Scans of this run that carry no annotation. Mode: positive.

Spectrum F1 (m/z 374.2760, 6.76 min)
129.079   0.081
171.053   0.078
171.118   0.113
197.223   0.053
257.237   0.131
265.127   0.078
287.157   0.092
308.296   0.085
317.096   0.138
322.221   0.053
331.282   0.064
332.290   0.203
332.311   1.000
333.160   0.060
333.233   0.085
333.310   0.106
333.334   0.141
334.321   0.102
335.159   0.074
337.138   0.053
339.282   0.329
340.037   0.056
355.087   0.060
356.061   0.046
357.298   0.046
359.300   0.173

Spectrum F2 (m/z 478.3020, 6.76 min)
109.100   0.160
177.113   0.077
214.166   0.164
219.059   0.139
221.047   0.142
231.208   0.074
244.160   0.087
279.060   0.119
299.236   0.079
301.181   0.074
318.158   0.074
363.205   0.124
379.183   0.092
390.100   0.082
407.240   0.067
424.223   0.144
437.238   0.112
437.271   0.094
437.307   0.117
438.236   0.065
439.288   0.107
448.276   0.065
460.339   0.074
461.291   0.561
461.311   0.668
462.280   0.115
462.308   0.214
478.301   1.000

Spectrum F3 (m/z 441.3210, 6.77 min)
107.087   0.117
189.094   0.100
191.108   0.109
197.132   0.066
226.166   0.055
227.174   0.048
245.188   0.052
252.187   0.074
272.181   0.112
275.168   0.047
283.208   0.171
288.086   0.085
301.179   0.048
301.197   0.096
302.192   0.064
309.280   0.047
313.207   0.083
315.231   0.150
387.305   0.093
399.231   0.057
399.335   0.047
400.174   0.055
401.223   0.145
403.230   0.062
423.327   0.047
425.344   0.109
434.687   0.090
441.325   1.000

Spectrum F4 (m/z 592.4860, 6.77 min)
125.101   0.038
173.132   0.088
193.158   0.065
229.190   0.054
249.216   0.079
279.145   0.101
295.211   0.037
340.216   0.039
449.282   0.065
532.359   0.047
546.232   0.039
551.288   0.039
553.255   1.000
553.434   0.073
554.261   0.345
555.307   0.034

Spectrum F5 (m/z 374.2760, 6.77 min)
69.072   0.180
70.064   0.121
116.075   0.081
133.024   0.282
151.008   0.111
160.118   0.116
185.005   0.106
195.083   0.091
214.090   0.080
239.039   0.277
263.224   0.156
267.990   0.110
268.074   0.111
291.161   0.126
315.276   0.121
322.230   0.081
330.071   0.106
331.129   0.282
331.262   0.091
332.311   1.000
333.302   0.282
333.319   0.755
334.139   0.131
334.320   0.136
335.145   0.328
346.203   0.086
357.082   0.076

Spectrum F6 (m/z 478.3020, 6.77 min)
89.060   0.529
109.065   0.330
177.109   0.362
189.134   0.543
203.108   0.340
216.119   0.404
217.129   0.413
271.172   0.703
271.187   0.401
285.168   0.587
293.218   0.766
299.200   0.372
303.213   0.543
315.228   1.000
331.195   0.947
363.215   0.496
387.203   0.521
419.281   0.419
419.428   0.553
422.323   0.426
423.220   0.521
437.299   0.351
438.314   0.340
439.221   0.723
439.281   0.389
461.289   0.567
461.314   0.943
463.274   0.457

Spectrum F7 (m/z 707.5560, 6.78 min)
547.385   1.000

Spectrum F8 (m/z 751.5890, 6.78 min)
159.123   0.326
163.044   0.281
175.119   0.303
193.121   0.236
238.174   0.281
261.182   0.314
293.222   0.382
381.239   0.314
396.380   0.562
429.450   0.247
454.140   0.258
465.263   0.314
539.518   0.247
547.363   0.292
565.342   0.303
603.423   0.258
635.110   0.247
666.518   0.786
666.595   0.281
677.513   0.281
700.420   0.270
709.819   0.292
712.485   0.247
716.417   0.292
719.484   0.404
735.465   0.258
747.750   0.337
751.595   1.000

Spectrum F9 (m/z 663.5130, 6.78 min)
184.075   1.000

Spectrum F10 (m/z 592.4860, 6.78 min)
81.033   0.054
109.099   0.058
137.132   0.066
145.029   0.058
159.114   0.054
173.085   0.056
181.093   0.052
191.099   0.058
209.179   0.062
235.140   0.119
259.217   0.185
262.084   0.131
279.227   0.075
281.210   0.052
309.101   0.054
317.221   0.083
403.367   0.054
423.286   0.068
503.393   0.066
504.267   0.062
541.409   0.119
553.249   1.000
554.253   0.330
555.269   0.123
559.212   0.052
560.329   0.091
574.463   0.097
592.484   0.203

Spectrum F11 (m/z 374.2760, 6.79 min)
114.053   0.263
116.073   0.747
119.087   0.305
145.100   0.255
149.098   0.280
179.088   0.670
190.138   0.271
195.103   0.390
223.169   0.221
233.094   0.433
239.062   0.577
243.110   0.204
266.998   0.433
289.189   0.246
307.253   0.433
310.163   0.272
329.222   0.280
332.282   0.314
333.164   0.212
333.272   0.430
333.282   1.000
334.272   0.390
335.140   0.309
335.266   0.382
355.163   0.382
355.314   0.229
357.135   0.407
374.274   0.344

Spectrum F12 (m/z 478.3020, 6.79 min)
89.062   0.143
105.070   0.080
133.089   0.429
133.099   0.057
195.118   0.051
203.073   0.049
203.116   0.081
204.108   0.065
230.077   0.049
243.090   0.050
243.103   0.049
283.164   0.072
283.181   0.193
312.246   0.083
315.237   0.068
316.223   0.079
331.192   0.110
351.252   0.102
352.257   0.058
363.211   0.133
417.315   0.079
437.196   0.058
437.303   0.058
439.319   0.123
447.210   0.057
459.750   0.056
461.271   0.227
478.298   1.000

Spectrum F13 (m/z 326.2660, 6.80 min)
98.963   0.119
117.962   0.087
121.107   0.056
148.128   0.078
149.133   0.075
149.143   0.038
165.161   0.070
167.867   0.057
174.864   0.102
202.854   0.214
204.854   0.100
215.892   0.763
217.887   0.294
218.896   0.062
220.870   0.063
242.884   0.060
243.884   1.000
244.885   0.203
245.051   0.065
245.881   0.199
246.870   0.052
246.882   0.069
247.238   0.049
252.163   0.123
265.245   0.095
287.162   0.048
308.291   0.099
309.278   0.318

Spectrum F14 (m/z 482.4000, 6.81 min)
89.060   1.000
133.086   0.713
133.169   0.080
142.077   0.045
177.109   0.377
177.121   0.195
181.079   0.057
203.098   0.110
227.147   0.082
239.146   0.055
255.138   0.043
261.225   0.052
268.149   0.049
274.193   0.049
279.175   0.114
283.173   0.953
284.175   0.159
285.181   0.060
313.167   0.064
425.362   0.045
439.317   0.076
439.335   0.059
441.276   0.061
441.306   0.053
443.244   0.043
443.268   0.043
453.305   0.087
466.382   0.057

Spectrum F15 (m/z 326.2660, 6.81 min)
62.062   0.087
85.099   0.121
89.058   0.139
98.959   0.090
100.954   0.143
100.962   0.169
133.090   0.091
147.062   0.136
174.865   0.216
204.845   0.104
205.839   0.112
215.888   0.618
216.884   0.162
216.902   0.121
217.885   0.408
218.887   0.158
222.870   0.224
233.897   0.149
243.884   1.000
244.009   0.169
245.875   0.255
245.889   0.328
245.970   0.156
308.298   0.262
309.277   0.561
309.288   0.312
310.284   0.224
310.294   0.098

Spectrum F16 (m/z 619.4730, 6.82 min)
259.197   0.758
581.392   1.000

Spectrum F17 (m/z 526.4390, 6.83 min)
89.060   0.720
90.062   0.040
102.133   0.059
133.086   1.000
175.090   0.035
177.110   0.228
184.166   0.050
195.121   0.097
221.128   0.048
239.150   0.226
247.139   0.054
248.111   0.035
265.158   0.050
283.171   0.065
317.130   0.053
326.296   0.034
327.203   0.881
329.121   0.071
356.280   0.034
358.098   0.034
373.103   0.036
419.326   0.088
450.296   0.038
467.397   0.044
469.265   0.036
482.334   0.039
485.282   0.058
511.346   0.072

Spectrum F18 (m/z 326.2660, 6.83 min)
89.061   0.179
95.088   0.059
98.958   0.053
115.967   0.320
173.136   0.067
181.105   0.155
197.877   0.055
199.897   0.081
201.871   0.066
201.889   0.050
202.858   0.162
203.851   0.059
204.855   0.080
205.864   0.052
215.889   1.000
217.883   0.238
243.884   0.550
245.875   0.121
245.889   0.162
247.875   0.055
250.271   0.057
259.052   0.172
273.163   0.048
285.097   0.074
297.068   0.054
308.298   0.066
309.266   0.056
309.281   0.202

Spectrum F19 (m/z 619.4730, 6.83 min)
161.097   0.448
191.139   0.627
283.263   0.388
287.163   0.388
313.269   1.000
341.358   0.373
383.312   0.403
527.383   0.433
587.352   0.740
600.455   0.493
604.526   0.493

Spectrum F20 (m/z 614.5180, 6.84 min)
129.071   0.559
133.080   0.489
163.146   0.702
171.118   0.895
195.138   0.685
207.103   0.737
223.150   0.667
255.171   0.562
262.147   0.421
263.167   0.439
323.269   0.439
336.226   0.562
339.229   0.456
339.276   0.667
340.139   0.421
395.348   0.755
397.346   0.562
425.292   0.421
455.354   0.579
472.355   0.439
521.414   1.000
545.180   0.526
556.338   0.439
556.423   0.439
595.462   0.649
597.426   0.737
600.457   0.830
614.519   0.772

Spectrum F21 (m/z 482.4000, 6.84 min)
89.062   0.967
133.084   0.957
166.089   0.153
177.112   0.430
179.124   0.171
226.180   0.147
227.189   0.130
245.228   0.155
257.199   0.165
277.194   0.130
283.171   1.000
283.183   0.477
284.157   0.147
293.173   0.725
309.083   0.165
317.239   0.165
335.220   0.392
345.199   0.142
383.300   0.142
391.300   0.383
441.225   0.200
441.325   0.383
443.240   0.649
447.363   0.142
451.286   0.253
465.332   0.224
467.270   0.410
467.289   0.290

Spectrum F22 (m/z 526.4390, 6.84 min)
133.088   0.458
205.054   0.195
249.111   0.213
255.138   0.184
269.145   0.236
275.126   0.465
284.179   0.460
284.257   0.230
290.140   0.282
327.204   0.598
344.257   0.178
371.267   0.351
398.220   0.339
425.304   1.000
467.287   0.174
484.350   0.448
485.324   0.488
485.345   0.175
485.793   0.213
487.229   0.184
487.279   0.195
488.267   0.264
495.335   0.217
500.250   0.241
509.312   0.420

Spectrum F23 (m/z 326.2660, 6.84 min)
91.055   0.104
101.967   0.089
133.089   0.120
137.059   0.085
145.100   0.085
159.865   0.213
174.867   0.136
175.142   0.337
197.876   0.140
199.894   0.085
203.110   0.229
215.887   0.823
215.902   0.153
216.903   0.128
218.887   0.473
219.884   0.267
220.864   0.081
237.070   0.101
243.882   1.000
244.882   0.252
245.872   0.244
245.889   0.280
246.877   0.112
253.169   0.078
256.138   0.109
263.244   0.167
309.133   0.101
309.273   0.667

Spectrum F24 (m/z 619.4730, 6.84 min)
109.096   0.310
119.081   0.310
176.077   0.410
216.102   0.350
217.153   0.340
233.221   0.390
247.144   0.240
291.203   0.258
292.152   0.290
333.250   0.260
383.192   0.280
449.291   0.310
451.319   0.240
548.397   1.000
587.372   0.390
601.462   0.280
602.361   0.240
605.374   0.297
605.399   0.554

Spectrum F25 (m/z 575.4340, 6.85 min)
198.160   0.824
243.151   0.726
525.543   0.824
532.799   0.765
533.452   1.000
537.287   0.961

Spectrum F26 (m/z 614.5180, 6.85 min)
107.051   0.410
151.152   0.893
157.098   0.673
161.127   0.659
239.147   0.893
243.206   0.849
303.195   0.410
313.239   0.805
314.258   0.966
318.206   0.556
319.246   0.454
322.271   0.410
327.206   0.424
333.239   0.483
337.272   0.498
339.178   0.439
340.306   0.424
353.230   1.000
353.244   0.577
362.276   0.512
381.216   0.454
453.261   0.864
559.359   0.864
595.408   0.527
596.486   0.454
598.488   0.557
614.526   0.918

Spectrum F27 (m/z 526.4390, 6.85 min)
89.059   0.581
128.978   0.701
133.089   0.855
184.170   0.769
228.117   0.333
265.170   0.325
268.176   0.274
293.189   0.222
325.172   0.222
327.205   1.000
336.330   0.393
368.348   0.308
418.242   0.248
419.331   0.325
421.328   0.487
424.248   0.378
425.300   0.873
437.339   0.359
437.364   0.222
483.324   0.587
484.169   0.376
485.277   0.692
489.228   0.299
489.302   0.427
493.284   0.316
495.310   0.316
510.329   0.274
523.600   0.812

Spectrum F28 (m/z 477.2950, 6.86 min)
109.104   0.006
172.998   0.013
199.142   0.005
201.169   0.008
219.060   0.006
241.219   0.017
277.141   0.005
299.215   0.008
299.237   0.045
309.107   0.006
315.248   0.007
365.142   0.008
421.276   0.011
421.310   0.006
435.321   0.040
438.294   0.018
439.300   0.009
459.287   0.007
459.376   0.011
460.302   0.010
477.297   1.000

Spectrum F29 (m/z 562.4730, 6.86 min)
131.072   0.514
136.065   0.500
177.061   0.292
219.138   0.306
313.279   0.389
315.233   0.583
367.808   0.403
381.314   0.458
391.239   0.667
417.333   0.292
431.331   0.445
438.052   0.333
441.794   0.958
487.380   0.361
521.331   1.000
522.585   0.306
525.320   0.417
532.294   0.306
544.441   0.528
545.334   0.306
547.351   0.306
547.383   0.319

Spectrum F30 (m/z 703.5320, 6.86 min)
55.017   0.407
133.087   0.273
149.097   0.627
171.080   0.255
213.143   0.282
225.165   0.318
285.192   0.291
351.213   0.281
353.231   1.000
367.211   0.373
368.212   0.609
389.241   0.336
392.243   0.691
401.212   0.255
423.230   0.700
497.339   0.400
503.309   0.291
515.328   0.891
529.337   0.336
545.353   0.718
613.379   0.300
615.375   0.454
615.402   0.291
622.472   0.282
649.435   0.582
674.602   0.291
685.478   0.309
701.492   0.340

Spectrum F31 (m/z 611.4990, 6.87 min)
107.090   0.386
109.102   1.000
117.072   0.295
119.086   0.258
147.123   0.374
199.148   0.515
223.034   0.497
235.142   0.307
259.197   0.288
259.207   0.351
277.210   0.464
315.192   0.637
317.215   0.601
330.273   0.264
331.185   0.601
348.084   0.252
353.281   0.577
357.071   0.266
458.346   0.436
478.345   0.356
489.366   0.478
517.378   0.307
537.455   0.325
569.394   0.355
593.417   0.856
593.464   0.388
595.478   0.446
609.333   0.264

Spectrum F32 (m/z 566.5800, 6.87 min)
133.086   0.096
170.154   0.174
184.173   1.000
185.176   0.209
219.210   0.113
238.214   0.110
327.194   0.113
329.217   0.091
347.154   0.091
367.373   0.182
423.435   0.107
435.300   0.174
456.453   0.091
478.516   0.153
525.327   0.252
527.277   0.212
527.334   0.094
549.540   0.094
552.357   0.134

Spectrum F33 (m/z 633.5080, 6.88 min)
321.234   0.176
335.220   0.219
337.232   1.000
337.272   0.150
338.234   0.221
339.244   0.336
353.227   0.414
354.231   0.698
355.238   0.295
523.447   0.193
601.372   0.251
602.386   0.146
615.452   0.298
631.436   0.147

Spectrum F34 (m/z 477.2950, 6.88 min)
299.234   0.025
300.240   0.005
331.262   0.017
435.322   0.037
436.324   0.008
437.303   0.007
439.308   0.014
439.327   0.007
461.308   0.006
477.299   1.000

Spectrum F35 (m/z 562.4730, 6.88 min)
145.026   0.248
184.173   0.121
213.158   0.111
220.066   0.103
268.228   0.191
311.258   0.158
313.212   0.145
433.255   0.121
441.798   1.000
457.069   0.098
457.316   0.113
489.315   0.101
505.248   0.109
517.352   0.119
519.370   0.152
522.327   0.220
523.256   0.299
523.345   0.992
523.600   0.096
524.330   0.261
524.359   0.104
544.325   0.129

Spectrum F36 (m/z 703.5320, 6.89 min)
330.254   0.188
337.166   0.250
353.227   1.000
367.205   0.580
367.227   0.470
373.131   0.318
389.219   0.195
391.251   0.199
392.186   0.167
423.219   0.203
423.246   0.144
424.226   0.191
504.312   0.434
517.361   0.181
521.338   0.143
550.394   0.156
562.949   0.246
577.355   0.159
604.402   0.195
615.385   0.297
701.476   0.179

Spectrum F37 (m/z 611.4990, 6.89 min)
81.071   0.282
123.117   0.288
145.106   0.360
183.110   0.694
239.181   0.373
243.201   0.281
261.219   0.406
277.220   0.897
297.212   0.347
305.250   0.242
319.232   0.265
321.235   0.262
332.196   0.413
337.272   0.327
339.165   0.520
354.122   0.262
356.290   0.258
381.219   0.236
439.309   0.402
446.365   0.249
467.370   0.347
503.376   0.249
567.449   0.616
592.397   0.341
593.379   0.429
593.408   0.377
595.439   1.000
595.477   0.499

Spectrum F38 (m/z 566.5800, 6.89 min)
97.096   0.206
112.116   0.275
157.102   0.185
184.167   0.359
209.114   0.211
222.122   0.185
245.221   0.254
273.184   0.328
335.241   0.206
368.364   0.264
368.805   0.211
377.171   0.280
440.458   0.190
442.806   0.857
443.820   0.180
501.340   0.243
503.383   0.243
519.364   0.206
526.323   1.000
527.264   0.365
527.312   0.379
527.335   0.220
529.350   0.434
548.319   0.581
548.378   0.468
549.391   0.211
549.550   0.291

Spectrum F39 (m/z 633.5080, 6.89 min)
95.085   0.364
105.074   0.264
131.090   0.359
165.089   0.397
297.135   0.617
317.222   0.250
320.218   0.288
335.225   0.684
337.236   0.591
338.243   0.440
339.255   0.766
340.233   0.353
353.229   0.766
354.236   0.866
355.241   0.277
377.225   0.283
433.287   0.277
477.239   0.321
495.292   0.266
593.329   0.261
593.370   0.483
601.372   0.685
602.378   0.293
615.453   1.000
617.370   0.299
631.483   0.264

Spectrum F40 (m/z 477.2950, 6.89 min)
95.083   0.013
133.084   0.009
207.137   0.015
217.045   0.009
297.207   0.010
299.233   0.021
299.243   0.045
300.237   0.012
315.234   0.030
331.259   0.080
331.287   0.010
332.264   0.011
351.252   0.043
417.304   0.024
435.228   0.012
435.284   0.022
435.323   0.136
436.292   0.016
436.330   0.083
436.679   0.009
437.299   0.102
438.302   0.046
439.310   0.023
440.337   0.010
449.277   0.020
459.281   0.012
461.299   0.039
477.300   1.000

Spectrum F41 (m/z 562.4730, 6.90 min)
182.119   0.163
262.251   0.158
283.153   0.146
285.122   0.379
306.180   0.147
389.269   0.279
405.322   0.316
407.206   0.205
425.315   0.158
441.115   0.289
441.803   0.670
462.282   0.210
488.304   0.321
521.316   0.175
521.438   0.163
522.588   1.000
523.248   0.950
523.315   0.309
523.374   0.153
523.423   0.168
523.592   0.221
524.250   0.862
524.349   0.276
525.308   0.209
544.542   0.168
547.349   0.174

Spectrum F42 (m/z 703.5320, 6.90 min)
298.226   0.251
345.072   0.369
353.233   0.347
354.231   0.251
367.216   0.348
368.210   0.321
428.191   0.594
539.611   0.461
615.390   1.000
616.397   0.353
673.459   0.251
685.458   0.251
701.453   0.273
701.559   0.407

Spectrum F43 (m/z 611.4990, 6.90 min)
107.088   0.285
135.076   0.241
220.032   0.162
227.127   0.166
277.222   0.177
295.228   0.261
297.234   0.182
317.245   0.134
319.206   0.511
319.227   0.639
337.282   0.138
359.181   0.142
397.293   0.138
415.169   0.213
431.347   0.277
492.271   0.130
513.479   0.134
571.406   0.154
577.420   0.771
593.395   0.321
593.427   0.142
595.432   1.000
595.482   0.177
596.425   0.539
597.447   0.262
597.479   0.142
597.502   0.166
611.495   0.238

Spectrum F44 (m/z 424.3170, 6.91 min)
81.071   0.161
133.104   0.226
147.120   0.156
165.015   0.181
191.105   0.261
203.104   0.306
211.110   0.191
218.130   0.261
219.139   0.271
227.167   0.181
231.145   0.211
243.136   0.180
332.239   0.321
343.127   0.386
383.211   0.256
385.149   0.216
385.178   0.268
385.225   0.723
386.251   0.306
387.246   0.161
395.290   1.000
395.303   0.345
396.297   0.316
405.335   0.196
406.291   0.216
407.325   0.201
409.344   0.414
424.323   0.626

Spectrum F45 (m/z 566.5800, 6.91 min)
97.064   0.336
170.152   0.368
184.171   1.000
267.211   0.313
338.238   0.485
413.313   0.227
434.245   0.368
438.315   0.297
440.324   0.376
443.820   0.321
448.336   0.516
479.334   0.250
493.296   0.305
524.342   0.399
525.282   0.302
525.353   0.352
527.336   0.509
529.261   0.329
537.360   0.227
538.491   0.227
549.529   0.282

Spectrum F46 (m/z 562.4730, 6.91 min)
83.084   0.148
163.154   0.145
179.083   0.105
214.064   0.127
263.117   0.109
297.119   0.105
311.134   0.109
441.797   0.175
461.403   0.163
505.239   0.130
520.311   0.112
521.306   0.325
522.590   0.551
522.611   0.247
523.231   0.368
523.250   0.431
523.297   0.582
523.338   1.000
523.597   0.117
524.254   0.510
525.245   0.119
525.321   0.134
531.317   0.105
538.511   0.123
543.439   0.134
560.807   0.413

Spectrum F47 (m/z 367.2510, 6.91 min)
97.103   0.207
123.022   0.289
165.092   0.119
166.096   0.185
184.165   0.882
188.113   0.282
195.180   0.185
201.173   0.156
203.097   0.259
209.154   0.133
213.169   0.222
217.122   0.126
217.162   0.141
231.212   0.311
249.228   0.155
291.264   0.274
292.273   0.133
308.295   1.000
309.077   0.133
322.263   0.296
326.184   0.133
326.213   0.311
326.302   0.496
328.165   0.430
329.131   0.117
351.195   0.452
352.235   0.185
352.320   0.215

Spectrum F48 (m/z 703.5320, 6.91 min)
351.215   0.397
353.215   1.000
355.246   0.487
369.232   0.397
390.811   0.359
391.246   0.616
423.234   0.616
457.247   0.410
461.298   0.551
491.217   0.782
522.336   0.372
523.315   0.487
533.361   0.641
551.336   0.461
590.380   0.346
615.385   0.359
617.362   0.423
646.337   0.359
660.415   0.820
686.396   0.654
701.600   0.474
703.536   0.900

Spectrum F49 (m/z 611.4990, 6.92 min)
95.089   0.205
131.084   0.132
183.117   0.168
196.096   0.132
241.200   0.132
281.081   0.311
299.156   0.190
311.290   0.157
313.272   0.216
315.197   0.113
317.217   0.230
319.219   1.000
320.225   0.391
324.247   0.238
337.283   0.216
571.347   0.117
573.360   0.139
577.423   0.172
580.356   0.124
594.311   0.110
594.355   0.113
595.403   0.208
595.426   0.886
596.274   0.238
596.437   0.497
600.389   0.146

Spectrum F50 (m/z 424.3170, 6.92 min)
136.086   0.257
162.138   0.293
213.161   0.266
217.122   0.319
229.111   0.642
243.148   0.373
243.177   0.275
245.117   0.346
281.182   0.301
282.194   0.213
294.190   0.293
300.131   0.231
316.230   0.222
338.163   0.293
343.128   0.420
351.271   0.364
365.255   0.231
367.260   0.284
368.249   0.239
385.189   0.947
385.226   0.601
386.224   0.642
386.243   0.219
387.236   1.000
387.262   0.632
393.216   0.426
402.870   0.239
406.279   0.213

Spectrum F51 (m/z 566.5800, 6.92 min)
107.085   0.252
123.115   0.259
173.144   1.000
184.162   0.412
184.170   0.928
191.116   0.244
220.055   0.259
266.131   0.296
269.142   0.274
335.151   0.630
436.379   0.244
443.800   0.474
485.351   0.296
509.293   0.274
509.391   0.311
521.340   0.341
527.318   0.370
529.317   0.535
548.584   0.289

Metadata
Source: Lecanicillium psalliotae
Instrument: Xevo TQ MS
Run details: medium: oats; strain: H35
Project: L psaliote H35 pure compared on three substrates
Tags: Hyperparasite fungi
